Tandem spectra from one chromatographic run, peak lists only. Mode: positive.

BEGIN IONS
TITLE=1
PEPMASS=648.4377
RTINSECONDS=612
80.946 2
138.904 2
158.962 3
184.888 2
196.863 4
198.861 2
629.083 2
648.436 100
END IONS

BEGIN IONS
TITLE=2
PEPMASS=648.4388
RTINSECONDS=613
80.944 1
90.975 1
128.949 1
184.887 2
206.893 2
438.291 1
467.311 1
648.437 100
END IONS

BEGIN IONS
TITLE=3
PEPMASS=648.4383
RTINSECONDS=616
80.944 1
185.885 1
216.919 3
226.948 1
645.508 1
648.437 100
END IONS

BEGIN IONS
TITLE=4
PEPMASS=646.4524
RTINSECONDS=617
80.948 63
216.917 76
380.239 73
438.292 100
END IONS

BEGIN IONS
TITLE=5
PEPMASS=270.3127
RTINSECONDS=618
88.074 5
184.201 5
186.219 43
187.223 7
254.243 5
268.159 4
270.313 100
END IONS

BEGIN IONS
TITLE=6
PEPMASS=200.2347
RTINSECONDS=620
116.142 18
159.098 4
200.235 100
END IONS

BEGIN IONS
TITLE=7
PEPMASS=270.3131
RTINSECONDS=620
102.127 3
176.140 3
184.201 8
186.219 35
187.223 9
254.245 4
270.312 100
END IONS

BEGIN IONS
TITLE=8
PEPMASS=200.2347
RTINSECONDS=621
116.141 19
163.028 5
188.037 7
200.234 100
END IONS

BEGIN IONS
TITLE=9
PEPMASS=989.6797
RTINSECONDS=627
216.919 4
989.681 100
END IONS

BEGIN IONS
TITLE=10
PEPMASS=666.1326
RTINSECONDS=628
158.961 100
184.889 55
186.120 53
206.893 56
216.920 59
226.947 45
380.245 64
389.247 68
409.266 71
438.290 84
447.285 64
621.415 53
663.461 63
663.938 60
END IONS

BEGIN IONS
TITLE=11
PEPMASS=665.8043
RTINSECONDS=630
80.946 56
90.974 50
218.914 52
226.949 100
242.842 54
343.219 77
351.226 54
389.246 93
663.427 66
663.486 53
END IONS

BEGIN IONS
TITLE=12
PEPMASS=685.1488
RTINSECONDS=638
216.918 100
284.815 39
313.190 28
331.202 31
351.227 31
352.790 28
438.280 33
447.292 35
467.303 34
467.800 35
525.846 30
621.423 35
663.146 35
667.451 31
671.913 31
681.869 40
682.452 39
682.615 36
END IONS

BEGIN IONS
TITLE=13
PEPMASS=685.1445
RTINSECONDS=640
158.961 27
186.119 31
215.151 20
216.922 100
218.915 34
226.943 36
380.241 37
409.768 26
466.295 21
467.311 20
467.807 26
496.321 44
505.329 31
545.860 20
554.365 25
554.863 24
679.459 25
682.609 22
END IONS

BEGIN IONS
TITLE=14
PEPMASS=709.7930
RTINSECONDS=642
90.973 5
158.963 6
206.891 7
216.918 10
218.916 8
226.949 10
686.799 100
687.132 99
687.466 83
687.805 30
688.134 18
688.466 5
706.154 6
706.483 18
706.816 19
707.148 17
707.483 6
END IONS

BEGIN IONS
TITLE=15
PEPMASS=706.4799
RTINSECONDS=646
90.912 1
158.958 1
184.886 1
200.951 2
206.890 2
216.923 6
226.950 5
686.794 5
687.134 5
687.465 3
697.870 1
703.197 2
706.481 100
END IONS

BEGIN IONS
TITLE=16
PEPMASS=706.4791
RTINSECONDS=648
90.976 1
200.953 1
216.920 2
218.920 1
226.948 1
343.228 1
437.279 1
467.304 1
555.867 1
675.479 1
686.805 1
687.141 1
687.461 1
703.447 1
703.707 1
706.479 100
END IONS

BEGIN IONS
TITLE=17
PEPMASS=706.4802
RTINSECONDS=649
226.953 1
351.221 1
380.243 1
438.282 1
613.408 1
706.481 100
END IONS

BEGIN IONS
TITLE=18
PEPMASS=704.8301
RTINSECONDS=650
157.121 52
158.963 47
216.920 100
218.920 36
226.947 83
371.241 41
419.252 60
438.286 44
438.783 49
448.284 34
545.358 33
583.392 40
641.421 45
701.502 81
702.502 58
END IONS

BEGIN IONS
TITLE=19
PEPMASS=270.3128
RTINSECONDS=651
82.945 5
102.128 4
186.219 44
187.221 3
212.236 3
256.265 3
270.312 100
END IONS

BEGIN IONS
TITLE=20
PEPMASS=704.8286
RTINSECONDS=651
158.959 45
175.133 35
216.917 36
218.914 32
226.950 69
313.190 31
331.207 30
409.266 51
438.282 100
447.283 45
467.317 41
525.348 41
525.843 52
563.365 30
612.404 34
621.420 38
679.460 51
701.518 61
END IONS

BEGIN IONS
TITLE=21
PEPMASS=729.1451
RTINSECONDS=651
158.966 3
216.922 3
218.922 3
226.951 5
685.433 100
686.436 67
687.438 16
688.440 3
706.145 66
706.479 69
706.733 2
706.814 50
707.150 27
707.482 12
707.819 3
726.499 2
END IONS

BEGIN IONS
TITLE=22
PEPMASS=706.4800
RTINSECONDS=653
467.306 1
607.385 1
706.480 100
END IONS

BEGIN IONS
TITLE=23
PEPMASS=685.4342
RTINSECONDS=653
685.433 100
END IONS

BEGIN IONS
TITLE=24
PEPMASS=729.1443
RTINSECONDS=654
685.434 100
686.437 58
687.440 14
688.440 2
706.145 4
706.479 6
706.816 4
707.151 2
END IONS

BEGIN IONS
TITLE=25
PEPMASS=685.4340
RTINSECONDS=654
685.434 100
END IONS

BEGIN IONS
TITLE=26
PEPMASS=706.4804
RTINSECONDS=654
495.263 1
551.325 1
663.450 1
706.480 100
END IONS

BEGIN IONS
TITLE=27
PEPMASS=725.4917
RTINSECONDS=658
90.973 4
158.961 3
175.030 3
208.890 2
216.922 8
218.918 3
226.950 7
685.433 100
685.531 2
686.437 33
687.445 9
706.148 26
706.477 31
706.817 23
707.158 8
707.465 3
725.490 51
END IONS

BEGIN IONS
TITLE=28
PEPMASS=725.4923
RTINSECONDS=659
80.945 3
82.943 2
158.965 5
200.951 2
216.921 5
218.919 2
226.949 12
352.897 4
409.260 2
685.430 55
686.434 27
687.432 5
706.146 14
706.478 17
706.817 8
707.145 5
725.493 100
END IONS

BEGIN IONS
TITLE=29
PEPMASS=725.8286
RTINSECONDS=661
82.943 1
90.975 1
158.962 3
216.921 3
226.950 4
438.290 1
621.415 1
685.432 12
686.434 6
687.440 2
706.141 3
706.483 2
706.815 1
707.146 1
722.716 1
725.828 100
END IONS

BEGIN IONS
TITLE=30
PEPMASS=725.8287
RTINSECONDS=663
216.921 1
226.948 2
380.239 1
685.433 6
686.438 3
687.436 1
706.477 1
725.828 100
END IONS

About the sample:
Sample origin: Homo sapiens
Instrument: maXis
Preparation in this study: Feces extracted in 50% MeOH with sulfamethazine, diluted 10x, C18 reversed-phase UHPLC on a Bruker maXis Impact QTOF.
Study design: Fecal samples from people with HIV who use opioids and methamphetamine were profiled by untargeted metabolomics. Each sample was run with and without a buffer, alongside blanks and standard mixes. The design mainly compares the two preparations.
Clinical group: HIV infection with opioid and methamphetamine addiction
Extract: 50% methanol
Treatment: no buffer
Method: C18 RP-UHPLC, Bruker maXis Impact
Material: feces
Data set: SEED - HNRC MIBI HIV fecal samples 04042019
